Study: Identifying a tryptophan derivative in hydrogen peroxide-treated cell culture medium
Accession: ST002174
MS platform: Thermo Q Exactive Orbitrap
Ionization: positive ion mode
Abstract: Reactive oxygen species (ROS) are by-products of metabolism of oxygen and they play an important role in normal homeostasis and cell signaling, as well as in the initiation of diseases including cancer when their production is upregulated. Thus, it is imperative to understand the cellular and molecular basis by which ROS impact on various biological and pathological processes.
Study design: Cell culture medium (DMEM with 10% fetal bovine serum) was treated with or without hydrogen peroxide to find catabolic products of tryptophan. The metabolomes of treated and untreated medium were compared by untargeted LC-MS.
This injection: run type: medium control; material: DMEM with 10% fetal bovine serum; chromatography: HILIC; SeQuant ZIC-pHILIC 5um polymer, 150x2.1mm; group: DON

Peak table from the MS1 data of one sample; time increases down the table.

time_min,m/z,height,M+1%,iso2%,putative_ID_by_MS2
0.17,83.0609,4.5e6,-,-,
0.17,88.0762,5.3e5,-,-,
0.17,97.0764,3.4e5,4,-,
0.20,199.1799,4.8e5,7,-,
0.23,171.1487,1.2e6,6,-,
0.25,114.0914,9.9e5,-,-,
0.58,128.9534,6.1e5,-,-,
1.05,362.1796,3.3e5,-,-,
1.18,98.0716,7.7e5,-,-,
1.18,112.0871,4.7e5,3,-,
1.18,122.0713,3.3e5,-,-,
1.18,140.0816,3.3e5,-,-,
1.86,146.9800,8.4e5,-,-,
2.44,102.1280,4.1e5,-,-,
2.46,104.0709,7.0e5,-,-,
2.46,234.0764,6.6e5,6,4,
2.52,213.0979,5.3e5,6,-,
2.64,810.5991,1.6e6,50,17,PC 38:4; C46H84NO8P [M+H]+
2.64,788.6151,1.2e6,45,12,
2.64,808.5834,9.6e5,44,-,
2.64,504.3225,7.6e5,31,-,
2.64,538.5183,4.2e5,30,-,
2.67,371.3144,5.9e6,21,2,
2.67,760.5834,5.3e6,44,9,PC 34:1; C42H82NO8P [M+H]+
2.67,388.3409,4.4e6,20,2,
2.67,732.5524,1.7e6,43,-,
2.67,782.5677,1.5e6,50,-,
2.67,786.5990,1.5e6,47,-,PC 36:2; C44H84NO8P [M+H]+
2.67,746.6045,1.5e6,46,10,
2.67,734.5688,9.4e5,43,11,
2.67,758.5681,9.0e5,48,-,
2.67,744.5888,7.5e5,47,-,
2.67,256.8498,7.3e5,38,-,
2.67,768.5886,7.3e5,47,-,
2.67,766.5731,6.9e5,52,-,
2.67,794.6034,6.7e5,48,-,
2.67,718.5732,6.7e5,49,-,
2.67,706.5368,5.9e5,45,12,
2.67,772.6200,5.6e5,50,-,
2.67,724.5263,3.8e5,52,24,
